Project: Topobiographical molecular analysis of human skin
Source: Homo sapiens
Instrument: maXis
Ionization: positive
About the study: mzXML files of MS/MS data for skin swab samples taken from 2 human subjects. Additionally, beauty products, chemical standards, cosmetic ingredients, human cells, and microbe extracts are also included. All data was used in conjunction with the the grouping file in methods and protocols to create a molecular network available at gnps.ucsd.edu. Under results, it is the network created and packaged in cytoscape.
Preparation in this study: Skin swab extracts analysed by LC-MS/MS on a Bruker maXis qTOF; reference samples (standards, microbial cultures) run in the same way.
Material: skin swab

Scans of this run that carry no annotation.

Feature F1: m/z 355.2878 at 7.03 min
353.299 / 42.2
340.356 / 44.4
331.308 / 100.0
314.295 / 60.0
303.272 / 42.2
296.154 / 48.9
287.201 / 44.4
205.193 / 53.3
155.147 / 46.7
139.064 / 53.3

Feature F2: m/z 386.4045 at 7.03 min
386.400 / 100.0
384.330 / 8.9
369.395 / 26.3
368.388 / 78.3
351.387 / 6.9
350.376 / 9.9
333.349 / 6.9
297.175 / 6.9
268.229 / 7.6
239.118 / 7.2
229.044 / 7.2
195.179 / 6.9
130.047 / 7.9
111.079 / 8.2

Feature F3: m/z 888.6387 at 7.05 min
872.610 / 23.4
871.597 / 29.8
795.354 / 20.2
513.376 / 21.0
485.306 / 19.4
365.127 / 19.4
328.049 / 18.6
282.255 / 24.2
281.249 / 100.0
219.206 / 25.0
213.183 / 33.9
133.088 / 30.6
123.941 / 19.4
111.080 / 18.6

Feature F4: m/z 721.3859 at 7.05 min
721.380 / 100.0
718.212 / 9.1
716.748 / 9.9
713.967 / 11.1
670.952 / 9.1
665.468 / 9.1
601.427 / 28.1
432.797 / 9.1
365.130 / 13.4
351.208 / 9.1
221.193 / 9.9
205.090 / 10.3
146.096 / 8.7
133.086 / 18.2

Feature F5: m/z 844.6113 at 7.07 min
828.563 / 16.4
827.576 / 21.8
794.921 / 11.1
752.522 / 12.0
751.520 / 24.0
747.574 / 12.9
386.407 / 11.6
283.261 / 20.9
282.257 / 18.2
281.248 / 100.0
249.145 / 12.4
155.129 / 14.2
121.101 / 17.3
96.090 / 12.4

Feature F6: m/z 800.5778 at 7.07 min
800.576 / 100.0
785.498 / 8.3
783.543 / 16.7
707.496 / 9.8
702.543 / 9.2
443.319 / 8.3
283.255 / 11.6
282.257 / 13.4
281.248 / 31.5
219.213 / 11.0
213.187 / 11.3
177.111 / 10.7
149.105 / 11.6
133.083 / 11.3

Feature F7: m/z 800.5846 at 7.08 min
800.573 / 100.0
784.542 / 11.0
783.538 / 17.1
707.496 / 12.9
703.543 / 7.5
702.533 / 12.4
298.993 / 6.8
282.255 / 12.9
281.249 / 30.0
135.119 / 8.7
133.088 / 8.4
99.043 / 6.8
97.094 / 6.3
95.087 / 6.6

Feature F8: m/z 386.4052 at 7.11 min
384.318 / 6.5
370.407 / 6.8
369.390 / 19.5
368.388 / 100.0
353.220 / 7.1
352.395 / 6.2
350.376 / 17.8
338.370 / 6.5
333.277 / 7.3
325.367 / 6.2
324.364 / 9.9
321.236 / 6.8
287.237 / 6.2
277.218 / 7.6

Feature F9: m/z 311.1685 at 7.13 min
311.166 / 100.0
309.130 / 10.0
293.180 / 6.8
239.247 / 6.1
203.048 / 6.1
180.090 / 6.3
178.057 / 7.2
177.058 / 8.6
161.096 / 51.2
135.044 / 22.7
125.059 / 9.6
117.067 / 9.1
107.050 / 9.1
105.070 / 15.2

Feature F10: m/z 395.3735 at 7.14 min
301.287 / 54.2
289.282 / 62.5
287.278 / 54.2
255.210 / 69.4
241.193 / 72.2
207.202 / 56.9
173.132 / 55.6
160.121 / 45.8
159.117 / 94.4
147.118 / 80.5
145.103 / 100.0
133.101 / 76.4
131.085 / 48.6
119.086 / 56.9

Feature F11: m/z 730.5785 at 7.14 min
728.481 / 32.8
728.328 / 35.9
713.542 / 100.0
408.111 / 35.9
386.398 / 32.8
347.281 / 54.7
339.384 / 32.8
249.204 / 35.9
233.188 / 34.4
231.196 / 85.9
208.056 / 37.5
182.085 / 32.8
173.154 / 85.9
127.010 / 34.4

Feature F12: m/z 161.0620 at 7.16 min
161.060 / 100.0
134.069 / 19.7
133.097 / 6.6
133.063 / 64.7
129.962 / 8.0
119.047 / 10.0
118.964 / 6.6
118.044 / 5.2
113.060 / 7.6
105.074 / 8.3
103.051 / 6.2
89.037 / 13.5

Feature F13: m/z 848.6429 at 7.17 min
832.616 / 42.6
831.600 / 100.0
808.000 / 36.2
709.543 / 24.5
486.107 / 23.4
370.966 / 23.4
345.240 / 22.3
329.304 / 24.5
312.365 / 23.4
311.195 / 37.2
294.210 / 22.3
281.121 / 25.5
221.145 / 43.6
133.090 / 50.0

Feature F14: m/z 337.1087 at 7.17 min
337.106 / 100.0
335.254 / 6.2
333.015 / 5.5
314.695 / 6.6
311.662 / 7.3
311.189 / 6.9
303.265 / 6.9
293.186 / 6.2
251.126 / 6.6
247.156 / 9.3
240.140 / 7.6
237.121 / 7.3
165.136 / 8.6

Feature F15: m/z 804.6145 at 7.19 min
804.605 / 100.0
788.583 / 5.3
787.578 / 13.8
548.404 / 7.1
547.402 / 8.0
392.074 / 4.3
371.782 / 4.0
361.096 / 3.9
354.229 / 5.3
329.310 / 6.8
311.187 / 17.7
293.178 / 14.8
177.111 / 3.7
170.026 / 3.9

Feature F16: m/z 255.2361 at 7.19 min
237.221 / 65.6
220.214 / 24.2
219.211 / 100.0
177.165 / 23.6
167.142 / 19.0
163.149 / 38.0
153.128 / 33.7
149.131 / 45.3
139.112 / 39.5
135.117 / 48.3
125.098 / 23.6
123.116 / 20.0
121.101 / 25.7
111.081 / 26.8

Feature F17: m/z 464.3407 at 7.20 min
464.336 / 100.0
461.357 / 6.6
430.269 / 8.1
426.347 / 10.2
425.340 / 8.4
385.312 / 7.5
337.208 / 7.5
331.262 / 6.9
253.210 / 7.8
223.066 / 6.6
212.168 / 7.2
203.102 / 6.3
149.052 / 6.6
109.106 / 6.6

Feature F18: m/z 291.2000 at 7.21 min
289.177 / 3.3
180.071 / 8.7
179.070 / 53.3
163.066 / 6.5
162.061 / 14.0
161.060 / 100.0
134.064 / 3.3
133.064 / 30.1
129.055 / 3.6
118.041 / 12.3
117.071 / 3.3
103.057 / 10.4
101.034 / 3.3
90.051 / 3.6

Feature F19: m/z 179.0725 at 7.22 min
179.070 / 3.4
176.125 / 7.6
162.067 / 14.0
161.060 / 100.0
134.069 / 4.7
133.065 / 24.5
131.048 / 5.8
118.042 / 5.5
103.065 / 6.1
102.051 / 6.6
101.949 / 5.3
89.041 / 5.5

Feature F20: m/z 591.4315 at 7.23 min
572.421 / 8.8
429.377 / 15.1
413.380 / 10.6
412.368 / 38.0
411.360 / 100.0
286.692 / 9.5
223.149 / 8.8
196.138 / 9.2
159.114 / 10.9
147.092 / 9.2
147.044 / 9.2
121.098 / 9.2
107.086 / 8.8
107.050 / 8.5

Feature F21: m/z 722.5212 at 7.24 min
720.971 / 100.0
720.456 / 84.6
719.548 / 61.5
718.567 / 69.2
701.542 / 69.2
611.377 / 61.5
307.270 / 97.4
291.169 / 58.9
279.161 / 61.5
271.164 / 69.2
236.928 / 61.5
191.115 / 69.2
155.883 / 66.7
121.105 / 64.1

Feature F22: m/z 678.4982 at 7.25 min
676.526 / 48.1
676.468 / 67.3
676.307 / 46.2
674.524 / 100.0
666.514 / 42.3
633.189 / 42.3
627.224 / 42.3
608.137 / 42.3
527.755 / 42.3
365.138 / 71.2
337.106 / 55.8
200.140 / 48.1
169.079 / 40.4
133.098 / 46.2

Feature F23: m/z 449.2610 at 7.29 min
449.256 / 12.9
447.315 / 5.6
447.268 / 6.6
425.129 / 6.6
415.421 / 7.2
389.707 / 9.4
384.189 / 13.8
370.301 / 22.3
369.297 / 100.0
323.231 / 7.8
282.179 / 6.0
225.158 / 6.3
191.131 / 6.0
153.000 / 6.6

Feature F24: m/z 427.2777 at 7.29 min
425.301 / 6.3
411.196 / 5.0
403.199 / 4.3
402.201 / 6.2
386.203 / 5.7
385.195 / 26.1
384.782 / 3.8
384.193 / 100.0
347.318 / 10.9
272.074 / 5.3
259.154 / 3.4
163.150 / 3.7
151.097 / 7.4
105.074 / 3.7

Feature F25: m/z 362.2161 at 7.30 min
337.205 / 8.9
319.189 / 7.2
251.090 / 17.9
250.087 / 100.0
233.079 / 15.0
232.076 / 48.8
204.079 / 26.8
203.073 / 29.9
177.069 / 12.9
176.060 / 4.9
164.078 / 6.7
163.075 / 32.8
129.032 / 6.5
105.033 / 9.9

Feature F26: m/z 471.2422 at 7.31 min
471.236 / 100.0
411.363 / 5.8
387.204 / 4.9
372.350 / 4.7
369.226 / 4.9
313.282 / 4.7
287.076 / 4.9
240.192 / 4.9
188.131 / 5.3
177.095 / 4.7
142.937 / 8.4
127.154 / 4.9
109.098 / 4.7
107.969 / 5.3

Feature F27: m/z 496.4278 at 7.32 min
481.398 / 11.0
480.394 / 32.5
479.393 / 100.0
435.370 / 6.4
414.317 / 4.3
329.311 / 5.9
286.281 / 4.2
285.277 / 14.6
284.174 / 7.0
283.178 / 31.3
177.114 / 9.5
161.124 / 4.0
133.086 / 12.9
117.089 / 4.0

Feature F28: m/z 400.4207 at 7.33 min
400.415 / 100.0
385.398 / 3.9
383.406 / 14.8
382.404 / 81.1
378.184 / 3.8
364.395 / 7.0
352.396 / 6.4
348.376 / 3.8
299.193 / 3.8
272.153 / 3.6
197.114 / 3.6
149.107 / 3.9
109.102 / 8.2
102.051 / 4.8

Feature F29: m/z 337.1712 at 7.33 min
337.173 / 66.7
283.091 / 52.4
265.248 / 52.4
239.061 / 52.4
214.212 / 50.0
207.136 / 57.2
202.100 / 57.2
197.114 / 57.2
191.000 / 57.2
185.016 / 92.9
152.101 / 54.8
149.992 / 50.0
142.976 / 59.5
140.987 / 100.0

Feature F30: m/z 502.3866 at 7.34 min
502.379 / 100.0
500.372 / 11.8
499.372 / 38.7
484.399 / 11.8
483.800 / 16.3
480.360 / 11.8
307.259 / 12.4
295.825 / 11.8
284.263 / 20.2
283.260 / 27.0
265.170 / 13.5
173.088 / 12.9
147.116 / 11.2
131.066 / 12.4

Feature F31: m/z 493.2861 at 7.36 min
493.286 / 4.4
479.393 / 38.9
414.326 / 19.5
413.322 / 100.0
393.352 / 6.0
391.341 / 4.4
329.307 / 4.5
285.272 / 6.0
283.178 / 7.2
212.081 / 3.8
177.111 / 9.7
165.121 / 3.9
107.083 / 4.5
104.108 / 3.6

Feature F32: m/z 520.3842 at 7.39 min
515.343 / 13.4
514.852 / 13.9
514.340 / 15.8
512.367 / 22.1
511.867 / 30.8
326.201 / 5.6
321.172 / 10.6
295.689 / 5.6
285.267 / 8.9
284.265 / 40.5
283.263 / 100.0
230.153 / 5.4
133.086 / 10.6
107.072 / 5.4

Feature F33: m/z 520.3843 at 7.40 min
520.377 / 82.0
514.838 / 16.5
514.340 / 13.6
512.865 / 15.1
512.363 / 24.0
511.865 / 27.7
285.274 / 7.6
284.268 / 31.2
283.265 / 100.0
281.256 / 5.2
254.134 / 5.6
141.119 / 5.4
139.146 / 5.4
139.109 / 5.2

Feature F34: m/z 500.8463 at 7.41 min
500.841 / 85.6
498.867 / 17.2
498.360 / 67.0
493.334 / 19.3
492.328 / 48.1
490.354 / 27.7
489.850 / 23.2
377.213 / 10.5
371.771 / 10.2
284.265 / 32.6
283.263 / 100.0
221.135 / 13.3
208.142 / 11.6
133.087 / 15.8

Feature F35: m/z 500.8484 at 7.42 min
500.844 / 74.3
498.863 / 10.9
498.362 / 30.9
492.830 / 17.2
492.327 / 26.5
490.856 / 10.7
490.350 / 33.9
489.846 / 19.7
396.206 / 7.1
382.683 / 7.4
284.266 / 25.4
283.263 / 100.0
245.132 / 7.1
133.085 / 10.1

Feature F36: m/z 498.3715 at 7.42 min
498.366 / 50.6
492.833 / 32.3
492.329 / 41.6
491.352 / 22.4
490.350 / 26.5
489.852 / 27.8
480.386 / 10.2
434.212 / 9.4
311.252 / 10.2
284.267 / 26.1
283.264 / 100.0
225.155 / 9.4
172.018 / 9.0
123.117 / 11.8

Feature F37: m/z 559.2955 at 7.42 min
559.289 / 100.0
557.372 / 12.0
556.429 / 6.7
531.292 / 7.0
528.376 / 7.3
480.426 / 9.2
439.331 / 10.6
365.184 / 6.4
309.280 / 8.1
268.098 / 6.4
233.006 / 7.3
209.118 / 7.0
205.084 / 8.9
117.091 / 6.4

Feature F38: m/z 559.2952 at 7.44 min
525.369 / 41.5
523.357 / 47.7
481.422 / 89.2
480.423 / 100.0
391.279 / 36.9
295.248 / 40.0
243.110 / 56.9
237.082 / 35.4
210.123 / 35.4
185.112 / 36.9
175.090 / 35.4
163.104 / 35.4
151.036 / 35.4
120.161 / 36.9

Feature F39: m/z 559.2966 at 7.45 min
480.428 / 34.8
479.334 / 34.8
473.223 / 27.0
455.334 / 50.6
439.337 / 37.1
365.765 / 29.2
347.251 / 40.4
310.285 / 31.5
239.124 / 30.3
159.117 / 28.1
144.942 / 34.8
142.937 / 100.0
140.110 / 25.8
103.076 / 27.0

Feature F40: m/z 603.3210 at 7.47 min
603.316 / 100.0
594.395 / 6.5
524.444 / 7.2
523.363 / 7.4
483.363 / 15.5
480.439 / 6.3
391.275 / 6.3
337.170 / 7.7
335.167 / 6.8
310.280 / 6.8
309.280 / 14.2
239.090 / 5.9
149.016 / 8.3
142.939 / 9.0

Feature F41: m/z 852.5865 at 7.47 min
849.621 / 53.4
848.625 / 100.0
596.326 / 39.7
595.331 / 52.1
559.279 / 32.9
515.292 / 32.9
285.268 / 58.9
284.270 / 38.4
283.258 / 58.9
277.175 / 31.5
267.120 / 31.5
253.207 / 34.3
227.063 / 31.5
109.104 / 32.9

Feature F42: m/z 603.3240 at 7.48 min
525.466 / 57.4
524.453 / 100.0
521.421 / 55.6
483.369 / 88.9
483.341 / 53.7
479.394 / 61.1
426.710 / 51.9
388.782 / 51.9
255.140 / 44.5
253.105 / 46.3
239.091 / 66.7
237.069 / 68.5
191.120 / 44.5
133.088 / 48.2

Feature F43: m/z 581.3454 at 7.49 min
562.520 / 9.3
503.385 / 11.5
502.380 / 30.5
501.376 / 100.0
488.315 / 9.3
412.808 / 10.0
309.283 / 12.3
301.070 / 9.3
274.168 / 8.6
262.254 / 14.5
232.024 / 8.9
117.095 / 8.9
111.082 / 8.2
103.070 / 8.6

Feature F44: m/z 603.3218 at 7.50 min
603.316 / 100.0
524.456 / 3.7
523.419 / 4.0
523.360 / 2.2
484.371 / 6.4
483.368 / 5.8
391.307 / 2.2
365.286 / 2.3
309.281 / 3.0
191.109 / 3.4
187.096 / 2.4
177.110 / 5.1
142.939 / 3.2
133.087 / 3.9

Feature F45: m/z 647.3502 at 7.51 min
647.343 / 100.0
529.404 / 6.7
528.406 / 15.8
527.392 / 34.0
484.377 / 7.3
483.376 / 5.1
435.307 / 7.5
350.792 / 5.1
309.129 / 8.3
308.274 / 5.5
265.107 / 5.1
239.087 / 9.9
142.939 / 10.3
133.091 / 5.7

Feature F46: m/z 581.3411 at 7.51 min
579.325 / 9.9
578.469 / 8.1
575.375 / 8.1
562.511 / 8.5
545.518 / 8.1
503.379 / 12.3
502.376 / 51.8
501.375 / 100.0
237.164 / 8.1
233.012 / 9.9
227.180 / 8.1
209.032 / 7.7
206.116 / 7.7
135.080 / 9.2

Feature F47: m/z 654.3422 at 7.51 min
639.316 / 15.1
638.311 / 33.5
637.308 / 100.0
582.251 / 7.3
581.244 / 13.7
526.188 / 7.8
467.351 / 8.7
393.091 / 18.2
337.023 / 43.6
239.049 / 11.2
189.166 / 7.3
163.015 / 8.7
147.117 / 14.2
123.119 / 7.8

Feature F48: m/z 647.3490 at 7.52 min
647.341 / 100.0
645.475 / 3.0
645.398 / 2.9
569.489 / 3.6
568.475 / 3.7
528.402 / 4.0
527.395 / 15.6
518.818 / 2.9
455.346 / 3.2
337.104 / 3.3
283.112 / 4.2
265.103 / 6.1
195.062 / 3.6
117.093 / 3.7

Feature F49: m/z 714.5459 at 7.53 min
712.655 / 5.5
698.519 / 5.0
697.509 / 27.9
652.122 / 4.6
647.341 / 4.3
633.450 / 6.0
331.164 / 4.1
306.159 / 4.1
287.173 / 7.5
284.267 / 19.2
283.263 / 100.0
241.133 / 5.3
133.084 / 4.3
127.080 / 4.0

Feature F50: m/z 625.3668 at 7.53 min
623.456 / 5.7
623.415 / 6.4
580.259 / 6.4
547.418 / 10.1
546.406 / 44.8
545.504 / 5.4
545.405 / 100.0
541.449 / 5.7
525.442 / 6.2
276.163 / 5.7
258.063 / 5.7
198.118 / 5.4
123.119 / 5.4
107.052 / 5.2

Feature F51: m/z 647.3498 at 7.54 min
645.420 / 17.3
568.461 / 23.5
567.448 / 19.0
543.393 / 15.1
527.395 / 100.0
337.107 / 14.0
331.185 / 14.0
298.265 / 14.5
287.146 / 15.1
265.098 / 31.3
239.084 / 24.0
147.000 / 14.0
142.942 / 26.8
136.119 / 14.0

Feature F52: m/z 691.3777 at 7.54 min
691.368 / 100.0
590.429 / 6.8
589.423 / 5.3
573.425 / 4.9
572.417 / 16.9
571.419 / 14.1
567.382 / 5.5
365.130 / 4.3
288.141 / 3.6
265.103 / 5.1
243.121 / 4.3
239.083 / 4.3
195.061 / 4.6
128.059 / 4.2

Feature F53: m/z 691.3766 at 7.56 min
691.367 / 100.0
689.493 / 4.9
687.547 / 3.8
590.439 / 3.3
588.414 / 4.0
573.419 / 2.8
572.419 / 5.2
571.420 / 22.7
567.393 / 3.2
377.214 / 3.2
331.168 / 4.5
329.302 / 3.0
239.086 / 5.1
133.085 / 4.3

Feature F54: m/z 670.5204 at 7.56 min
667.487 / 9.8
662.419 / 9.1
654.480 / 19.7
653.478 / 15.3
591.433 / 9.5
590.438 / 20.4
589.429 / 100.0
585.470 / 11.0
545.406 / 12.0
327.200 / 10.2
284.270 / 38.7
283.264 / 98.6
160.116 / 9.5
109.100 / 8.4

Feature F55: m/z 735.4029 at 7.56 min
732.569 / 17.0
635.454 / 22.7
634.456 / 25.5
617.446 / 26.2
616.445 / 56.0
615.444 / 100.0
527.382 / 19.9
409.671 / 17.7
400.233 / 19.9
392.282 / 17.0
237.071 / 17.0
165.088 / 17.7
144.935 / 19.2
142.940 / 17.7

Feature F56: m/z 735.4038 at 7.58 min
655.482 / 23.5
635.463 / 28.8
634.445 / 24.1
633.453 / 17.6
617.449 / 16.5
617.399 / 15.3
616.452 / 27.1
615.442 / 100.0
573.420 / 15.3
572.422 / 25.9
375.105 / 14.1
365.136 / 18.2
185.078 / 16.5
184.076 / 15.3

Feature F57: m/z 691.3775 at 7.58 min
689.484 / 71.7
688.554 / 50.0
611.465 / 30.4
571.416 / 100.0
412.945 / 30.4
388.264 / 30.4
354.249 / 27.2
348.281 / 30.4
325.211 / 28.3
313.209 / 26.1
295.682 / 27.2
265.103 / 36.9
142.938 / 32.6
133.087 / 26.1

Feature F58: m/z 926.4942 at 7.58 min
926.485 / 53.2
924.026 / 29.8
923.640 / 17.5
923.012 / 50.4
922.010 / 100.0
921.622 / 16.7
789.991 / 15.5
677.981 / 14.3
321.933 / 14.7
252.135 / 13.9
247.932 / 15.5
246.925 / 16.3
191.108 / 34.1
135.079 / 55.2

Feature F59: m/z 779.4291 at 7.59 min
776.514 / 15.9
679.484 / 33.8
678.485 / 24.8
660.481 / 55.2
659.466 / 100.0
560.252 / 17.9
455.988 / 17.9
442.855 / 17.2
435.321 / 15.2
366.153 / 15.2
337.095 / 15.2
325.200 / 15.2
131.089 / 15.9
102.069 / 15.2

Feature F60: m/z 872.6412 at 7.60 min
872.630 / 100.0
870.570 / 4.8
869.483 / 6.2
855.600 / 15.6
614.350 / 5.0
395.281 / 4.1
310.285 / 17.8
309.279 / 75.9
177.110 / 4.1
123.120 / 4.3
121.102 / 4.5
120.092 / 3.9
111.082 / 4.5
99.043 / 4.1

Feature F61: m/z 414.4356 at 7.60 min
414.430 / 100.0
412.369 / 14.4
411.360 / 21.7
397.425 / 29.2
396.420 / 87.9
381.361 / 6.0
378.409 / 6.5
352.389 / 7.8
331.210 / 6.0
196.100 / 6.3
139.144 / 7.1
107.087 / 8.3
107.044 / 5.8
91.055 / 6.8

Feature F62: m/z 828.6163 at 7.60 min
828.606 / 100.0
812.574 / 7.4
811.577 / 11.1
635.452 / 6.0
415.433 / 8.9
310.282 / 31.9
309.279 / 78.6
291.271 / 4.9
269.252 / 4.9
231.195 / 10.5
173.156 / 15.0
133.101 / 9.9
117.094 / 5.1
115.110 / 10.5

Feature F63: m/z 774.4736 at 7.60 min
772.452 / 5.9
771.637 / 6.6
680.518 / 6.1
679.486 / 16.4
678.481 / 25.3
677.481 / 100.0
673.500 / 5.9
672.521 / 7.5
603.733 / 6.3
479.811 / 5.9
414.299 / 5.9
401.303 / 10.5
227.126 / 5.6
199.132 / 5.9

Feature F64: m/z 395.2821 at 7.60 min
393.303 / 23.7
372.202 / 29.8
369.195 / 33.3
367.196 / 67.5
349.188 / 80.7
331.175 / 58.8
315.169 / 21.9
313.161 / 100.0
174.997 / 27.2
131.089 / 21.9
131.007 / 21.9
129.978 / 21.9
120.052 / 25.4
114.984 / 21.9

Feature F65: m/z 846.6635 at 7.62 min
846.651 / 100.0
830.632 / 8.0
829.622 / 7.7
807.670 / 3.9
551.433 / 8.4
414.427 / 7.5
365.302 / 3.6
347.284 / 5.5
331.216 / 18.4
313.200 / 8.9
252.141 / 3.6
231.197 / 6.8
173.154 / 12.7
117.091 / 5.5

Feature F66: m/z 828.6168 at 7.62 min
812.582 / 17.9
415.429 / 9.9
414.432 / 10.5
405.319 / 10.5
347.279 / 10.5
310.280 / 44.5
309.279 / 100.0
305.227 / 10.5
289.241 / 10.8
231.196 / 27.8
174.155 / 15.0
173.152 / 49.9
133.102 / 13.6
115.113 / 13.0

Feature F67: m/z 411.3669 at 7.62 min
411.361 / 70.2
409.386 / 3.9
409.295 / 5.4
409.179 / 3.4
408.280 / 5.1
397.431 / 8.7
396.420 / 100.0
378.408 / 4.4
370.380 / 3.5
369.375 / 4.3
366.409 / 6.0
352.400 / 3.4
270.251 / 2.9
201.180 / 2.9

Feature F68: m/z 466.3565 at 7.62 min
466.350 / 100.0
464.310 / 5.0
463.325 / 6.7
457.229 / 5.4
445.831 / 4.8
414.344 / 4.6
396.283 / 6.5
395.280 / 6.9
383.314 / 7.9
339.288 / 6.9
231.131 / 4.6
184.027 / 4.6
177.161 / 4.6
137.058 / 4.6

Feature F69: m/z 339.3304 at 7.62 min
337.105 / 100.0
331.213 / 22.5
313.209 / 19.7
303.233 / 9.9
279.234 / 9.4
275.265 / 17.8
258.249 / 23.5
257.242 / 22.1
219.202 / 10.8
209.190 / 9.9
191.181 / 9.9
134.106 / 12.7
125.986 / 10.3
123.113 / 9.4

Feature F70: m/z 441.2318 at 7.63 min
441.226 / 100.0
439.316 / 8.6
424.359 / 3.9
402.134 / 4.2
206.150 / 4.1
188.127 / 19.1
167.115 / 4.4
157.993 / 4.1
155.020 / 3.9
151.097 / 4.4
118.974 / 4.4
109.102 / 3.9
107.087 / 4.1
95.083 / 4.1

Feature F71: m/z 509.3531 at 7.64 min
507.363 / 78.7
506.340 / 43.8
493.406 / 31.5
463.270 / 33.7
461.306 / 33.7
383.303 / 37.1
275.258 / 36.0
257.247 / 62.9
239.236 / 100.0
197.081 / 33.7
187.151 / 30.3
159.092 / 28.1
122.107 / 30.3
111.115 / 42.7

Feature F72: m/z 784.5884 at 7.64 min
782.412 / 9.3
780.586 / 7.5
768.555 / 10.6
767.551 / 15.0
373.251 / 5.7
310.283 / 11.9
309.279 / 100.0
261.138 / 5.9
231.061 / 5.7
137.095 / 6.5
133.984 / 5.4
133.083 / 6.7
128.016 / 6.2
95.087 / 11.1

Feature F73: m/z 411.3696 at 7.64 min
411.363 / 47.0
409.331 / 5.2
397.420 / 7.5
396.419 / 100.0
395.415 / 3.9
378.907 / 3.9
378.415 / 4.4
366.404 / 5.3
158.098 / 3.9
132.058 / 3.7
130.080 / 4.1
123.116 / 4.2
119.081 / 3.7
109.103 / 8.9

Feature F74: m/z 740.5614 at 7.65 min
737.517 / 9.1
725.529 / 12.6
723.524 / 34.6
441.218 / 8.2
311.282 / 10.7
310.285 / 28.9
309.279 / 100.0
266.170 / 13.2
231.197 / 13.2
227.209 / 7.9
221.142 / 7.9
199.126 / 7.9
183.033 / 7.5
161.114 / 10.4

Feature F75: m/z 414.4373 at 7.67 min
412.365 / 11.8
398.431 / 5.1
397.421 / 29.0
396.420 / 100.0
380.411 / 2.8
379.409 / 4.3
378.408 / 10.3
369.906 / 3.8
366.407 / 3.0
352.395 / 4.1
318.305 / 3.3
317.307 / 6.8
107.069 / 7.2
95.085 / 2.9

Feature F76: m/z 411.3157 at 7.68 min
397.417 / 8.8
396.421 / 100.0
378.412 / 10.8
370.381 / 6.4
369.348 / 7.0
366.400 / 6.1
361.383 / 6.4
317.304 / 10.8
275.183 / 7.0
260.240 / 7.0
253.191 / 7.3
189.157 / 6.4
159.122 / 6.1
114.101 / 7.6

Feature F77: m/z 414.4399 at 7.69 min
412.365 / 15.5
412.311 / 5.9
411.366 / 11.0
398.421 / 5.7
397.423 / 21.2
396.422 / 100.0
395.295 / 6.4
394.262 / 4.7
382.255 / 4.7
378.407 / 6.4
366.410 / 6.1
123.122 / 8.1
107.068 / 4.5
105.066 / 4.7

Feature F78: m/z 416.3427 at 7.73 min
414.430 / 100.0
399.315 / 11.6
397.423 / 42.0
396.420 / 77.1
381.300 / 11.0
379.410 / 11.0
378.406 / 12.5
317.300 / 10.3
301.224 / 8.1
239.237 / 16.0
145.074 / 14.1
143.071 / 17.6
126.062 / 10.3
125.058 / 11.3

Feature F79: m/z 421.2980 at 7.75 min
421.292 / 100.0
419.318 / 6.5
419.288 / 6.2
419.133 / 7.8
405.324 / 3.9
401.323 / 3.9
305.221 / 3.7
293.242 / 3.9
233.191 / 3.7
230.189 / 3.7
171.132 / 3.7
158.113 / 5.0
151.078 / 3.7
113.977 / 4.5

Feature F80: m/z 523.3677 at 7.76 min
523.360 / 100.0
521.344 / 30.5
521.222 / 3.7
479.385 / 3.6
383.309 / 2.5
315.295 / 2.8
310.279 / 5.5
309.279 / 6.4
283.277 / 2.8
283.176 / 4.2
275.255 / 2.5
267.119 / 3.0
261.190 / 2.8
119.085 / 3.2

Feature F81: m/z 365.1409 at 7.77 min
365.136 / 100.0
348.283 / 5.5
339.215 / 3.5
322.212 / 7.5
317.010 / 5.2
305.246 / 4.2
301.153 / 6.0
263.192 / 5.5
243.093 / 6.2
208.056 / 5.7
167.153 / 6.7
163.000 / 5.0
111.044 / 4.7

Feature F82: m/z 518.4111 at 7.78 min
484.377 / 30.2
483.369 / 59.0
315.279 / 12.2
314.276 / 34.5
313.271 / 100.0
309.278 / 12.6
246.142 / 20.1
245.138 / 89.2
243.123 / 19.1
228.128 / 18.3
227.126 / 68.0
178.097 / 11.9
171.104 / 10.8
97.108 / 10.4

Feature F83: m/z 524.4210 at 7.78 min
522.333 / 69.6
521.341 / 100.0
480.410 / 50.0
479.394 / 64.3
439.326 / 48.2
411.270 / 37.5
335.349 / 42.8
300.286 / 37.5
221.140 / 39.3
210.126 / 37.5
161.139 / 35.7
131.075 / 35.7
125.096 / 71.4
117.069 / 42.8

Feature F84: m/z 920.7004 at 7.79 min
918.669 / 21.4
790.989 / 19.8
789.991 / 58.4
677.976 / 100.0
565.964 / 67.3
545.955 / 27.0
453.953 / 36.7
433.944 / 18.5
341.935 / 19.0
319.934 / 28.2
299.931 / 21.0
256.970 / 22.6
247.937 / 31.4
175.993 / 19.0

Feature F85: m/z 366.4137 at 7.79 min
366.410 / 100.0
339.211 / 12.7
326.172 / 16.7
324.229 / 17.5
322.231 / 18.3
321.206 / 27.0
313.237 / 16.7
243.210 / 12.7
243.103 / 15.1

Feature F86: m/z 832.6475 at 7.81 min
830.714 / 32.5
830.551 / 32.5
817.619 / 47.5
816.596 / 31.3
815.611 / 100.0
485.259 / 37.5
422.289 / 37.5
421.278 / 37.5
330.253 / 31.3
245.135 / 26.3
237.133 / 26.3
215.143 / 35.0
175.135 / 28.8
121.102 / 40.0

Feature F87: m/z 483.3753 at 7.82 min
483.368 / 100.0
481.365 / 34.6
464.275 / 8.8
437.385 / 6.7
436.373 / 6.7
435.368 / 11.7
381.400 / 5.2
315.175 / 5.2
283.175 / 5.4
239.234 / 6.7
239.146 / 6.5
231.158 / 5.4
227.127 / 14.2
171.101 / 11.7

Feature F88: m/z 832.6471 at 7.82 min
832.639 / 100.0
816.605 / 6.5
815.614 / 12.2
453.318 / 4.5
421.171 / 4.3
368.424 / 7.7
312.319 / 4.9
309.193 / 4.9
281.715 / 4.9
265.057 / 4.5
247.166 / 6.3
221.146 / 4.3
175.135 / 5.5
133.085 / 5.9

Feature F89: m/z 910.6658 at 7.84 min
910.654 / 100.0
908.678 / 4.4
907.705 / 12.4
906.700 / 10.3
549.090 / 3.9
395.221 / 3.1
369.427 / 3.3
296.109 / 3.3
174.150 / 3.3
173.152 / 6.2
162.837 / 3.0
161.112 / 3.7
138.098 / 3.1
121.065 / 3.0

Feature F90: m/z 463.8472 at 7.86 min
463.843 / 24.9
461.866 / 18.4
461.352 / 12.3
455.826 / 30.4
455.326 / 38.2
453.844 / 13.6
384.315 / 23.6
383.313 / 100.0
331.232 / 16.2
273.197 / 15.9
272.199 / 15.2
214.157 / 12.3
175.132 / 12.3
173.155 / 22.7

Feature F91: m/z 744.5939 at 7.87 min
744.585 / 100.0
728.558 / 11.5
727.557 / 15.2
313.304 / 6.2
309.194 / 5.3
290.868 / 5.3
289.238 / 5.8
269.732 / 5.1
233.173 / 5.3
232.198 / 6.2
221.136 / 7.9
185.135 / 12.7
133.083 / 4.9
117.089 / 7.2
